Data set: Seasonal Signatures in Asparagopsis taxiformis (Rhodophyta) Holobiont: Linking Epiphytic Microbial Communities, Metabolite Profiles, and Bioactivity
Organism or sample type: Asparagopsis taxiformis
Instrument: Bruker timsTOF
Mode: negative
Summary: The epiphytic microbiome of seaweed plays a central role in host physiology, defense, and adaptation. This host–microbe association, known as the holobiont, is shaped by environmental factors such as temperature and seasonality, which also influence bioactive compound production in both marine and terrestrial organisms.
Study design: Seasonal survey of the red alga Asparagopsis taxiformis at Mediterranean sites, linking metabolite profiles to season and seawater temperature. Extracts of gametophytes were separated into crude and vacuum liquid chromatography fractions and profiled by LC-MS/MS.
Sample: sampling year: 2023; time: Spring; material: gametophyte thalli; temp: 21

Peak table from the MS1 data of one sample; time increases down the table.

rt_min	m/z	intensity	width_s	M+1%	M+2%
6.04	241.2175	1.1e3	8	-	-
6.08	144.9649	1.6e3	31	-	-
6.08	580.5924	1.5e3	4	-	-
6.10	103.0036	2.4e3	7	-	-
6.10	402.9771	1.7e3	4	-	-
6.12	218.9312	2.4e3	7	-	-
6.12	209.1548	2.2e3	9	-	-
6.12	506.8323	1.8e3	40	-	-
6.16	211.1706	2.9e3	6	-	-
6.16	814.8644	1.3e3	7	-	-
6.19	310.8780	1.8e3	128	-	-
6.19	394.8514	1.4e3	18	-	-
6.28	315.2544	2.9e3	13	-	-
6.30	420.1047	1.9e3	4	-	-
6.30	612.4980	1.8e3	5	-	-
6.32	162.9602	2.5e3	139	-	-
6.34	244.9061	1.8e3	131	-	-
6.34	416.8423	1.2e3	12	-	-
6.35	350.8706	1.6e3	42	-	-
6.37	259.1918	2.5e3	36	-	-
6.39	140.9782	2.9e3	157	-	-
6.39	313.1659	2.0e3	5	-	-
6.39	166.9574	1.3e3	15	-	-
6.46	440.8606	2.5e3	53	-	-
6.51	188.9055	2.1e3	101	-	-
6.52	734.9555	2.3e3	14	-	-
6.56	250.7540	2.4e3	29	-	-
6.56	252.7519	2.4e3	41	-	-
6.56	140.9191	1.6e3	10	-	-
6.56	271.2284	1.6e3	7	-	-
6.58	212.8380	1.7e3	60	-	-
6.58	224.8759	1.7e3	13	-	-
6.61	314.7888	2.1e3	5	-	-
6.61	360.7365	2.0e3	8	-	-
6.61	892.7739	1.5e3	7	-	-
6.63	520.5899	2.2e3	7	-	-
6.63	358.7386	2.2e3	5	-	-
6.63	280.8283	1.8e3	7	-	-
6.63	134.8946	1.2e3	9	-	-
6.65	115.0402	2.8e3	6	-	-
6.65	297.1531	2.5e3	8	-	-
6.65	276.8198	1.6e3	10	-	-
6.67	746.9545	2.2e3	14	-	-
6.67	242.7501	1.6e3	6	-	-
6.69	810.8503	2.7e3	23	-	-
6.69	812.8478	2.6e3	19	-	-
6.69	704.9165	2.0e3	16	-	-
6.69	938.7614	1.8e3	5	-	-
6.69	350.2341	1.7e3	6	-	-
6.69	236.7558	1.7e3	4	-	-
6.69	940.7609	1.5e3	8	-	-
6.69	894.8119	1.4e3	6	-	-
6.71	327.1817	2.9e3	4	-	-
6.71	340.7510	1.3e3	8	-	-
6.73	166.9577	1.3e3	26	-	-
6.73	204.9712	1.1e3	10	-	-
6.74	188.9056	1.8e3	30	-	-
6.76	468.7340	2.7e3	5	-	-
6.78	416.7439	2.6e3	5	-	-
6.78	466.7365	2.6e3	4	-	-
6.78	418.7420	2.6e3	6	-	-
6.78	516.6801	1.9e3	5	-	-
6.78	878.8171	1.4e3	5	-	-
6.80	832.8294	2.9e3	10	-	-
6.80	269.2124	2.7e3	11	-	-
6.82	830.8322	2.1e3	7	-	-
6.88	702.9191	1.6e3	18	-	-
6.88	210.8874	1.2e3	7	-	-
6.91	284.8405	3.0e3	5	-	-
6.91	748.4904	2.3e3	5	-	-
6.91	746.4924	1.5e3	4	-	-
6.93	288.8368	2.5e3	5	-	-
6.98	468.6448	1.9e3	13	-	-
6.98	830.8330	1.1e3	5	-	-
7.00	422.7385	1.9e3	4	-	-
7.00	424.7365	1.8e3	4	-	-
7.00	181.1347	1.3e3	5	-	-
7.02	274.1814	2.4e3	8	-	-
7.02	329.2706	1.7e3	4	-	-
7.02	464.6489	1.6e3	12	-	-
7.04	344.8275	2.3e3	5	-	-
7.06	419.1064	3.0e3	6	-	-
7.06	310.8386	2.9e3	7	-	-
7.06	270.8439	2.4e3	7	-	-
7.06	714.4472	2.0e3	5	-	-
7.06	712.4488	1.9e3	6	-	-
7.06	312.8370	1.7e3	4	-	-
7.06	392.7454	1.6e3	4	-	-
7.06	208.9082	1.3e3	13	-	-
7.06	352.8630	1.2e3	11	-	-
7.07	555.2844	2.3e3	8	-	-
7.09	353.1999	2.3e3	5	-	-
7.11	590.5946	3.0e3	5	-	-
7.11	592.5929	2.9e3	5	-	-
7.11	297.2439	2.8e3	16	-	-
7.11	470.7239	2.0e3	4	-	-
7.14	350.8705	1.7e3	46	-	-
7.21	285.2074	2.5e3	49	-	-
7.21	204.9134	2.4e3	162	-	-
7.21	326.8336	2.4e3	5	-	-
7.21	235.1343	2.2e3	8	-	-
7.21	194.9060	1.6e3	21	-	-
7.21	252.7512	1.2e3	5	-	-
7.25	319.2312	1.8e3	6	-	-
7.25	796.8841	1.1e3	9	-	-
7.27	382.6749	2.9e3	8	-	-
7.27	222.9154	1.3e3	13	-	-
7.27	286.8908	1.1e3	17	-	-
7.29	714.9295	3.0e3	17	-	-
7.29	288.2264	2.5e3	45	-	-
7.29	844.8708	2.4e3	22	-	-
7.29	440.8604	2.3e3	62	-	-
7.29	842.8744	2.2e3	23	-	-
7.29	386.6710	2.2e3	6	-	-
7.29	499.3195	1.2e3	6	-	-
7.31	295.2283	2.9e3	12	-	-
7.32	762.9501	2.5e3	26	-	-
7.34	514.6993	1.7e3	4	-	-
7.34	383.2446	1.7e3	10	-	-
7.36	240.7521	1.6e3	6	-	-
7.36	506.8329	1.4e3	36	-	-
7.39	299.2594	1.5e3	8	-	-
7.39	668.9579	1.1e3	10	-	-
7.41	872.8506	1.9e3	6	-	-
7.41	752.9201	1.8e3	27	-	-
7.41	238.7538	1.7e3	5	-	-
7.43	798.9248	1.3e3	13	-	-
7.45	208.9083	1.5e3	28	-	-
7.46	100.9858	2.1e3	160	-	-
7.46	764.9192	2.1e3	9	-	-
7.50	337.2057	2.7e3	5	-	-
7.51	184.8229	1.2e3	8	-	-
7.57	280.8280	2.1e3	8	-	-
7.57	796.8709	1.3e3	4	-	-
7.58	830.8139	2.0e3	17	-	-
7.58	926.8371	1.7e3	13	-	-
7.58	828.8157	1.6e3	14	-	-
7.58	738.9262	1.5e3	10	-	-
7.58	350.8702	1.1e3	9	-	-
7.62	399.1516	2.0e3	8	-	-
7.63	401.1497	2.1e3	7	-	-
7.65	393.2648	2.3e3	9	-	-
7.67	736.9420	2.7e3	19	-	-
7.67	352.8628	1.2e3	14	-	-
7.69	323.1866	2.5e3	5	-	-
7.69	700.9668	2.5e3	16	-	-
7.69	476.3413	2.0e3	10	-	-
7.69	878.7985	1.9e3	9	-	-
7.70	734.9438	2.5e3	17	-	-
7.70	698.9685	2.5e3	15	-	-
7.70	782.8917	1.6e3	8	-	-
7.72	780.8928	2.7e3	14	-	-
7.72	778.8942	1.5e3	6	-	-
7.72	244.7874	1.5e3	5	-	-
7.74	321.2109	2.8e3	5	-	-
7.76	513.3342	2.0e3	19	-	-
7.76	144.9648	1.6e3	80	-	-
7.80	357.2536	2.2e3	4	-	-
7.80	332.7276	1.2e3	8	-	-
7.81	263.1653	2.9e3	6	-	-
7.81	194.9057	1.3e3	22	-	-
7.83	208.9083	1.8e3	10	-	-
7.83	878.8320	1.7e3	17	-	-
7.85	609.0142	2.4e3	9	-	-
7.85	840.8579	1.8e3	17	-	-
7.85	842.8587	1.7e3	22	-	-
7.85	864.8895	1.2e3	8	-	-
7.89	247.1698	2.6e3	5	-	-
7.89	517.2852	2.1e3	26	-	-
7.91	244.9053	1.2e3	8	-	-
7.95	482.3111	1.1e3	9	-	-
7.99	246.8983	2.0e3	92	-	-
8.06	286.8916	1.3e3	7	-	-
8.06	244.7875	1.3e3	11	-	-
8.11	702.9832	1.5e3	14	-	-
8.11	188.9053	1.3e3	47	-	-
8.13	738.9592	1.9e3	14	-	-
8.13	736.9580	1.8e3	13	-	-
8.13	700.9817	1.5e3	11	-	-
8.13	430.2491	1.2e3	18	-	-
8.15	489.0709	3.0e3	6	-	-
8.15	449.1008	2.3e3	4	-	-
8.15	367.1632	1.3e3	20	-	-
8.18	535.2114	1.3e3	12	-	-
8.20	734.9277	2.2e3	38	-	-
8.20	620.5006	2.0e3	4	-	-
8.20	898.8148	1.9e3	14	-	-
8.22	732.9268	2.0e3	19	-	-
8.22	770.8881	1.5e3	8	-	-
8.22	698.9518	1.3e3	14	-	-
8.22	830.8904	1.3e3	7	-	-
8.24	786.9431	1.6e3	13	-	-
8.24	696.9508	1.4e3	12	-	-
8.24	876.8796	1.3e3	6	-	-
8.26	639.0235	2.8e3	27	-	-
8.26	603.0474	1.5e3	12	-	-
8.26	768.8727	1.2e3	15	-	-
8.26	946.8018	1.2e3	9	-	-
8.28	780.9142	2.8e3	38	-	-
8.30	443.1411	2.3e3	43	-	-
